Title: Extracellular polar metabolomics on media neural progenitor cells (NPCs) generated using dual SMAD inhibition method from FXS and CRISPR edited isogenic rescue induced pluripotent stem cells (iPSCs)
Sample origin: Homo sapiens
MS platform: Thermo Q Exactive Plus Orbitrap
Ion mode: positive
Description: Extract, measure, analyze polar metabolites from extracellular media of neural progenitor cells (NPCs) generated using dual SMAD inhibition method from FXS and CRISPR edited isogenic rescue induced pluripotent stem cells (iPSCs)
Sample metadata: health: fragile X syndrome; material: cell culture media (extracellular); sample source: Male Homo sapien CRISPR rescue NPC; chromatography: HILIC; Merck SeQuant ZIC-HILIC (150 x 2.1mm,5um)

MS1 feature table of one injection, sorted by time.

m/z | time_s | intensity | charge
116.118 | 691 | 5.2e4 | -
132.089 | 691 | 4.0e4 | -
212.118 | 691 | 3.4e4 | -
237.196 | 691 | 3.0e4 | -
156.042 | 694 | 3.1e5 | -
140.070 | 694 | 7.8e4 | -
148.144 | 694 | 4.6e4 | -
172.133 | 694 | 4.5e4 | -
117.074 | 694 | 4.3e4 | -
223.108 | 694 | 3.7e4 | -
192.098 | 694 | 3.6e4 | -
181.031 | 694 | 3.3e4 | -
88.073 | 696 | 1.0e5 | -
105.099 | 696 | 9.8e4 | -
118.082 | 696 | 9.7e4 | -
105.115 | 696 | 3.8e4 | -
225.144 | 696 | 3.4e4 | -
116.144 | 696 | 3.2e4 | -
365.207 | 697 | 3.9e4 | -
143.048 | 697 | 3.7e4 | -
174.149 | 697 | 3.6e4 | -
313.176 | 699 | 4.3e4 | -
172.169 | 699 | 4.3e4 | -
112.040 | 699 | 4.0e4 | -
160.116 | 699 | 3.9e4 | -
269.211 | 699 | 3.7e4 | -
149.082 | 699 | 3.3e4 | -
191.139 | 700 | 4.5e4 | -
127.050 | 700 | 3.7e4 | -
152.082 | 701 | 4.7e4 | -
116.090 | 701 | 4.3e4 | -
186.076 | 701 | 3.2e4 | -
189.134 | 703 | 1.8e5 | -
171.076 | 703 | 4.2e4 | -
202.921 | 703 | 3.9e4 | -
152.057 | 704 | 5.3e4 | -
136.950 | 704 | 3.6e4 | -
278.903 | 706 | 7.4e4 | -
179.139 | 706 | 3.3e4 | -
105.066 | 707 | 3.4e4 | -
157.028 | 709 | 4.7e4 | -
82.066 | 710 | 4.9e4 | -
225.144 | 710 | 4.1e4 | -
206.067 | 710 | 3.9e4 | -
133.133 | 710 | 3.4e4 | -
118.091 | 712 | 8.7e4 | -
164.128 | 712 | 4.8e4 | -
165.067 | 712 | 4.6e4 | -
124.112 | 712 | 4.5e4 | -
122.086 | 712 | 4.1e4 | -
123.060 | 712 | 4.1e4 | -
175.108 | 712 | 3.9e4 | -
148.144 | 712 | 3.9e4 | -
161.071 | 712 | 3.8e4 | -
75.094 | 712 | 3.7e4 | -
115.050 | 713 | 3.9e4 | -
170.117 | 713 | 3.7e4 | -
118.082 | 714 | 8.5e4 | -
140.959 | 714 | 4.5e4 | -
174.112 | 714 | 3.8e4 | -
215.139 | 714 | 3.7e4 | -
105.106 | 716 | 8.6e4 | -
212.105 | 716 | 4.1e4 | -
351.937 | 717 | 8.1e4 | -
122.006 | 717 | 7.9e4 | -
202.107 | 717 | 5.3e4 | -
203.006 | 717 | 4.3e4 | -
272.185 | 717 | 4.2e4 | -
202.921 | 719 | 4.7e4 | -
164.082 | 720 | 3.5e4 | -
204.123 | 722 | 4.6e4 | -
162.929 | 722 | 4.4e4 | -
278.247 | 722 | 4.4e4 | -
218.984 | 722 | 3.6e4 | -
171.959 | 722 | 3.3e4 | -
128.954 | 723 | 2.6e5 | -
452.880 | 723 | 1.1e5 | -
101.116 | 723 | 5.1e4 | -
115.050 | 723 | 3.5e4 | -
75.058 | 723 | 2.9e4 | -
375.937 | 725 | 8.7e4 | -
229.118 | 725 | 6.3e4 | -
215.157 | 725 | 5.5e4 | -
171.076 | 725 | 4.2e4 | -
87.044 | 725 | 4.1e4 | -
178.035 | 725 | 4.0e4 | -
118.082 | 726 | 8.1e4 | -
475.956 | 726 | 4.8e4 | -
116.118 | 726 | 4.6e4 | -
117.066 | 726 | 4.2e4 | -
150.091 | 726 | 3.2e4 | -
225.123 | 726 | 3.0e4 | -
140.070 | 727 | 6.2e4 | -
178.072 | 727 | 4.5e4 | -
206.067 | 727 | 4.0e4 | -
83.086 | 727 | 3.9e4 | -
207.017 | 727 | 3.1e4 | -
105.100 | 729 | 6.9e4 | -
151.061 | 729 | 6.7e4 | -
118.091 | 730 | 8.8e4 | -
